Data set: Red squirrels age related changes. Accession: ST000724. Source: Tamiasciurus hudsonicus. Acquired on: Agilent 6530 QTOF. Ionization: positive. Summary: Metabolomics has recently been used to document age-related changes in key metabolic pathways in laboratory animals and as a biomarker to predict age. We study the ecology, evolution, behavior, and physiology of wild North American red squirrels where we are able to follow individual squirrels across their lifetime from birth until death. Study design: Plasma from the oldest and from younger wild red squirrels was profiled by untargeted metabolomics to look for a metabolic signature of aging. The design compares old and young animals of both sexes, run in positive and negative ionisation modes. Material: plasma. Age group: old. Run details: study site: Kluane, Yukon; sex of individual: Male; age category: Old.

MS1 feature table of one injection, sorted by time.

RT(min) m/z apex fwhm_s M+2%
24.98 506.361 6.2e3 6 -
24.98 141.959 5.7e3 6 -
24.98 425.770 5.3e3 5 -
24.98 834.075 3.8e3 5 -
24.98 853.569 3.6e3 4 -
24.99 748.585 1.6e4 5 -
24.99 184.985 1.4e4 7 -
24.99 168.982 1.2e4 7 -
24.99 127.957 3.5e3 7 -
24.99 619.293 3.3e3 7 22
25.00 752.560 7.7e3 4 24
25.00 186.981 6.3e3 7 -
25.00 756.589 6.1e3 7 -
25.00 814.564 5.6e3 4 -
25.00 860.611 3.1e3 14 -
25.00 619.295 3.0e3 5 25
25.01 822.597 7.7e3 6 32
25.01 767.601 5.1e3 3 -
25.01 830.572 3.8e3 7 -
25.01 404.781 3.0e3 3 -
25.02 412.777 1.6e4 3 -
25.02 820.585 8.9e3 7 -
25.02 504.345 6.1e3 4 -
25.02 805.576 6.1e3 2 -
25.02 750.555 3.3e3 2 -
25.03 424.777 1.0e4 3 -
25.03 818.073 5.8e3 4 -
25.03 829.569 4.2e3 8 -
25.03 826.558 3.3e3 9 -
25.10 768.556 6.5e3 5 -
25.21 726.545 1.0e4 4 -
25.21 766.540 6.6e3 3 -
25.21 815.059 5.3e3 7 24
25.22 805.572 1.3e4 7 -
25.22 799.601 4.1e3 2 -
25.22 506.361 1.0e4 8 -
25.22 768.566 4.4e3 8 -
25.22 807.071 3.3e3 9 -
25.23 782.594 1.4e4 8 -
25.23 820.596 5.0e3 5 -
25.23 421.764 4.9e3 10 -
25.23 424.777 4.9e3 10 -
25.23 818.075 4.2e3 6 -
25.23 434.274 3.7e3 11 -
25.24 437.783 4.9e3 5 -
25.24 830.581 4.6e3 12 -
25.24 420.766 3.2e3 9 -
25.25 806.579 9.2e3 12 -
25.25 742.571 4.6e3 5 -
25.25 804.574 3.4e3 11 -
25.26 761.592 3.9e3 10 -
25.27 799.580 5.8e3 6 -
25.27 800.071 3.8e3 9 -
25.28 758.598 1.5e4 4 56
25.28 406.777 8.3e3 6 -
25.28 819.078 6.0e3 7 -
25.28 780.575 5.1e3 8 -
25.28 802.591 3.4e3 6 -
25.29 339.173 3.9e3 8 -
25.30 337.167 5.8e3 10 -
25.30 816.596 4.7e3 7 -
25.30 532.377 4.1e3 6 -
25.30 785.598 4.0e3 4 -
25.30 702.542 3.5e3 5 -
25.31 822.084 5.3e3 8 -
25.31 716.558 3.8e3 5 -
25.32 429.372 3.9e3 7 -
25.32 645.308 3.0e3 6 20
25.32 821.603 1.0e4 7 -
25.33 820.615 1.5e4 6 -
25.33 842.596 6.0e3 6 -
25.34 792.586 1.9e4 5 -
25.34 840.586 9.9e3 7 -
25.34 404.780 3.9e3 5 -
25.34 174.958 3.8e3 8 -
25.35 862.626 2.9e3 11 -
25.36 797.623 1.5e4 8 -
25.36 145.954 1.4e4 11 -
25.36 751.542 7.1e3 4 -
25.36 752.557 5.4e3 7 -
25.36 101.965 4.6e3 11 -
25.36 905.752 2.9e3 6 -
25.37 750.538 1.4e4 6 -
25.37 785.588 5.0e3 3 -
25.37 142.990 3.7e3 13 -
25.37 407.757 3.4e3 3 -
25.37 383.755 3.1e3 4 -
25.37 825.074 2.9e3 10 -
25.38 750.544 1.2e4 5 -
25.38 798.568 1.2e4 2 -
25.38 431.786 4.1e3 5 -
25.38 762.604 7.4e3 4 -
25.38 392.777 6.9e3 5 -
25.38 401.767 4.0e3 4 -
25.39 799.081 3.4e3 5 -
25.41 805.094 4.3e3 6 -
25.42 434.771 5.3e3 11 -
25.43 399.295 8.2e3 6 -
25.45 426.786 5.5e3 11 -
25.45 447.281 2.9e3 10 -
25.46 843.587 4.4e3 6 -
25.46 826.083 3.4e3 8 -
25.47 816.595 1.4e4 7 -
25.47 437.784 5.0e3 6 -
25.48 831.585 8.9e3 10 -
25.48 433.771 2.9e3 19 -
25.48 841.076 3.7e3 11 -
25.49 363.182 4.4e3 10 -
25.51 639.496 6.4e3 6 14
25.51 395.756 4.7e3 6 -
25.51 802.060 3.7e3 6 -
25.53 821.619 1.0e4 11 -
25.53 663.455 7.1e3 5 14
25.53 846.597 1.4e4 7 -
25.53 685.438 9.6e3 6 13
25.53 807.080 3.8e3 5 -
25.53 736.546 3.1e3 6 -
25.54 810.080 3.3e3 8 -
25.55 400.778 9.4e3 5 -
25.55 842.601 6.1e3 10 -
25.55 409.765 2.9e3 5 -
25.56 792.585 9.2e3 7 -
25.57 823.076 3.3e3 17 -
25.58 863.633 2.9e3 9 -
25.59 758.582 7.1e3 11 -
25.59 383.756 6.2e3 5 -
25.59 783.574 3.6e3 8 -
25.60 419.786 1.0e4 6 -
25.60 173.962 5.2e3 14 -
25.60 159.983 4.4e3 15 -
25.60 884.600 2.9e3 6 -
25.61 99.969 1.3e4 14 -
25.61 127.958 7.6e3 14 -
25.61 633.308 3.7e3 7 24
25.62 844.616 6.3e3 5 -
25.62 862.626 5.5e3 9 -
25.62 695.574 4.1e3 7 -
25.62 905.754 3.6e3 8 -
25.62 671.574 3.0e3 8 -
25.63 369.353 6.5e3 10 -
25.63 685.551 6.1e3 6 17
25.63 901.726 5.4e3 6 -
25.63 174.958 4.1e3 10 -
25.63 833.598 3.9e3 5 -
25.63 142.990 3.8e3 17 -
25.63 669.558 3.3e3 8 -
25.63 98.962 2.8e3 13 -
25.64 639.498 6.9e3 5 -
25.64 826.610 4.3e3 7 -
25.65 605.314 5.7e3 5 17
25.65 182.971 4.4e3 16 -
25.66 417.788 1.4e4 4 -
25.66 426.777 7.3e3 5 -
25.66 816.084 3.0e3 9 -
25.66 821.083 2.9e3 11 -
25.67 815.606 5.1e3 7 -
25.67 815.093 3.6e3 5 -
25.67 820.082 2.9e3 10 -
25.68 776.561 1.5e4 5 -
25.68 812.089 5.8e3 3 -
25.68 396.765 4.0e3 5 -
25.69 785.650 1.3e4 6 -
25.70 506.362 1.3e4 11 -
25.70 421.771 4.0e3 9 -
25.73 807.592 1.5e4 8 -
25.73 816.578 6.3e3 7 -
25.73 809.088 4.7e3 9 -
25.73 507.364 4.6e3 11 -
25.74 799.601 7.1e3 6 -
25.74 339.184 6.5e3 10 46
25.75 414.785 7.1e3 11 -
25.76 746.573 1.5e4 6 14
25.76 435.788 3.0e3 13 -
25.77 405.790 5.3e3 9 -
25.78 768.554 4.8e3 6 -
25.78 779.068 4.2e3 5 -
25.78 384.765 6.7e3 6 -
25.78 435.285 4.0e3 12 -
25.79 872.573 3.0e3 14 -
25.80 785.629 3.4e3 4 -
25.81 819.105 3.6e3 7 -
25.83 425.311 9.2e3 6 -
25.83 434.297 3.4e3 6 -
25.83 929.545 3.0e3 18 -
25.83 822.630 1.5e4 8 -
25.83 761.647 7.9e3 6 21
25.83 784.606 4.7e3 3 -
25.84 689.516 3.6e3 10 -
25.85 844.618 8.1e3 7 -
25.85 906.586 3.2e3 8 -
25.86 776.609 9.1e3 7 -
25.86 665.511 5.6e3 9 -
25.86 824.621 4.6e3 9 -
25.88 780.585 1.5e4 7 44
25.88 842.603 8.9e3 7 -
25.88 802.588 7.8e3 5 -
25.88 843.601 5.2e3 7 -
25.88 868.563 4.0e3 11 -
25.88 686.557 3.6e3 10 -
25.88 804.578 3.4e3 11 -
25.88 820.619 1.8e4 8 -
25.89 906.756 5.0e3 18 -
25.90 832.595 5.0e3 26 -
25.91 685.554 6.8e3 10 -
25.91 760.607 6.6e3 11 -
25.91 831.690 4.3e3 4 -
25.91 806.575 3.3e3 18 -
25.92 795.627 1.2e4 5 -
25.92 826.628 8.6e3 18 -
25.92 848.619 6.8e3 13 -
25.92 799.640 5.8e3 6 -
25.92 809.594 5.7e3 25 -
25.92 854.706 3.6e3 10 -
25.92 852.695 3.2e3 8 -
25.93 778.576 1.0e4 6 -
25.93 800.590 5.3e3 4 -
25.93 904.722 3.8e3 6 -
25.93 851.706 5.4e3 36 -
25.93 850.633 3.5e3 8 -
25.93 700.536 3.0e3 20 -
25.93 185.988 3.0e3 134 -
25.94 575.505 4.5e3 7 -
25.94 610.541 4.0e3 5 -
25.94 756.581 3.3e3 9 -
25.96 735.588 1.1e4 5 15
25.97 777.584 2.9e3 3 -
25.98 619.294 1.0e4 21 -
25.99 426.793 1.5e4 13 -
25.99 898.584 3.0e3 14 -
26.00 955.561 3.1e3 16 43
26.01 894.573 5.9e3 16 53
26.02 777.602 3.4e3 3 -
26.02 746.602 3.1e3 10 -
26.03 776.609 6.8e3 5 -
26.03 620.297 4.1e3 22 -
26.05 935.734 1.4e4 23 -
26.06 699.533 5.6e3 20 -
26.07 169.984 6.0e3 177 -
26.08 821.637 1.0e4 10 -
26.08 142.990 4.9e3 177 -
26.09 665.514 1.7e4 7 13
26.09 825.622 6.5e3 6 -
26.09 804.622 3.9e3 6 -
26.09 848.647 3.7e3 8 -
26.10 822.639 1.5e4 14 -
26.11 844.621 6.6e3 8 32
26.12 647.327 6.1e3 8 -
26.13 143.031 3.4e3 92 -
26.14 780.587 1.0e4 13 -
26.14 806.634 5.3e3 4 -
26.15 852.694 4.5e3 17 -
26.16 701.549 1.4e4 22 -
26.16 727.565 3.9e3 17 -
26.17 937.747 5.8e3 35 -
26.17 906.756 5.4e3 26 -
26.17 781.590 5.3e3 15 -
26.17 886.615 3.1e3 15 -
26.17 98.962 3.0e3 177 -
26.18 761.605 1.2e4 6 18
26.18 182.970 5.4e3 26 -
26.18 864.650 7.4e3 8 24
26.18 853.719 6.3e3 38 -
26.18 917.705 3.4e3 13 -
26.18 882.756 3.2e3 10 -
26.19 616.565 1.9e4 6 12
26.19 594.583 1.4e4 6 12
26.19 758.575 5.9e3 29 -
26.19 826.636 3.5e3 8 -
26.19 777.600 3.3e3 5 -
26.20 756.590 1.4e4 8 -
26.20 576.572 9.1e3 5 13
26.20 619.530 8.1e3 6 -
26.21 664.588 7.0e3 6 -
26.21 329.242 5.3e3 6 -
26.21 699.513 4.3e3 4 -
26.21 703.552 4.1e3 6 -
26.21 829.653 3.1e3 8 -
26.22 650.572 3.1e3 7 -
26.22 759.582 3.1e3 29 -
26.23 894.732 4.4e3 22 -
26.23 569.369 3.6e3 5 -
26.23 714.454 2.9e3 7 -
26.23 772.620 1.3e4 12 -
26.23 770.604 8.9e3 7 -
26.23 691.531 6.1e3 6 -
26.23 706.576 3.0e3 7 -
26.24 800.668 8.4e3 6 -
26.25 854.724 3.6e3 29 -
26.25 768.588 2.9e3 7 -
26.26 832.648 6.7e3 7 -
26.26 834.630 3.0e3 8 -
26.27 730.576 1.7e4 7 -
26.27 145.954 1.6e4 178 -
26.27 813.673 6.6e3 13 -
26.27 752.560 5.5e3 7 -
26.27 862.631 5.4e3 10 -
26.27 653.483 3.7e3 6 -
26.27 835.658 3.1e3 7 -
26.28 824.632 1.4e4 10 -
26.28 899.755 3.8e3 25 -
26.28 833.656 4.2e3 5 -
26.29 99.969 1.4e4 177 -
26.30 840.649 1.5e4 14 20
26.31 787.613 7.8e3 38 -
26.31 852.690 3.1e3 12 -
26.32 811.613 4.5e3 8 -
26.32 205.988 2.9e3 143 -
26.33 744.590 2.8e3 7 -
26.33 825.665 6.8e3 2 -
26.34 786.605 1.5e4 43 -
26.34 672.578 5.8e3 23 -
26.34 637.494 4.0e3 5 -
26.34 908.763 3.6e3 37 -
26.34 931.735 3.0e3 4 -
26.35 182.970 5.7e3 15 -
26.36 898.775 1.1e4 27 -
26.36 927.745 1.0e4 29 -
26.36 669.559 1.0e4 30 -
26.36 909.549 6.0e3 43 -
26.37 695.576 1.2e4 38 16
26.37 370.356 4.7e3 44 -
26.37 930.766 3.4e3 26 -
26.37 952.811 3.0e3 11 -
26.38 877.731 4.8e3 24 -
26.38 173.962 6.7e3 177 -
26.38 907.761 6.4e3 36 -
26.38 138.972 3.9e3 177 -
26.38 909.748 2.9e3 17 -
26.39 369.352 1.5e4 45 -
26.39 879.744 1.1e4 156 -
26.39 893.730 6.6e3 31 -
26.39 910.781 6.4e3 28 38
26.39 938.793 2.9e3 3 -
26.40 924.801 1.4e4 22 31
26.40 756.589 3.6e3 9 -
26.40 959.715 3.0e3 10 -
26.42 790.635 4.3e3 5 -
26.43 159.982 5.8e3 177 -
26.43 186.982 1.4e4 177 -
26.43 918.714 4.0e3 55 -
26.48 605.314 4.0e3 8 -
26.48 825.654 8.6e3 9 17
26.48 413.311 7.5e3 7 -
26.48 846.637 5.9e3 6 33
26.48 591.498 4.8e3 7 -
26.48 863.635 2.9e3 5 -
26.50 882.590 4.4e3 7 38
26.51 754.573 8.8e3 7 -
26.51 804.588 3.3e3 9 -
26.53 782.600 7.8e3 7 -
26.54 917.711 5.9e3 69 -
26.54 876.739 3.2e3 6 -
26.55 911.771 4.0e3 8 -
26.56 883.736 3.1e3 3 -
26.57 780.580 3.5e3 8 -
26.58 995.662 4.9e3 4 29
26.60 812.617 1.7e4 8 -
26.61 910.590 4.3e3 5 -
26.63 908.609 1.0e4 8 -
26.63 435.306 5.3e3 7 -
26.63 832.639 3.5e3 3 -
26.63 833.159 3.2e3 5 -
26.63 426.320 1.6e4 7 -
26.64 691.531 4.5e3 9 21
26.66 667.529 8.3e3 14 -
26.66 888.638 3.1e3 9 -
26.69 910.569 3.6e3 3 -
26.71 889.709 3.5e3 4 -
26.71 756.589 3.0e3 8 -
26.72 668.587 6.9e3 5 -
26.72 662.605 6.3e3 7 -
26.72 866.669 6.1e3 6 -
26.73 828.653 7.8e3 8 -
26.73 640.621 7.1e3 4 -
26.73 910.553 3.6e3 71 -
26.74 820.662 3.0e3 8 -
26.77 878.727 4.2e3 15 -
26.78 612.558 5.4e3 6 14
26.78 577.520 1.1e4 7 -
26.78 893.736 6.9e3 46 -
26.78 758.582 4.3e3 16 -
26.80 681.513 3.7e3 6 -
26.81 840.654 6.2e3 9 20
26.81 959.721 3.3e3 41 -
26.83 838.636 8.1e3 12 -
26.83 824.655 9.2e3 8 -
26.83 182.972 5.2e3 5 -
26.85 155.003 3.7e3 177 -
26.86 782.595 5.1e3 11 -
26.86 935.752 3.2e3 23 -
26.88 836.666 3.3e3 8 -
26.88 783.599 2.9e3 19 -
26.90 909.550 6.4e3 81 -
26.91 926.793 4.0e3 18 -
26.91 688.605 3.9e3 6 -
26.91 666.634 3.3e3 7 -
26.92 182.970 5.4e3 34 -
26.93 919.737 1.4e4 30 28
26.93 670.564 3.6e3 29 -
26.94 800.654 1.1e4 10 28
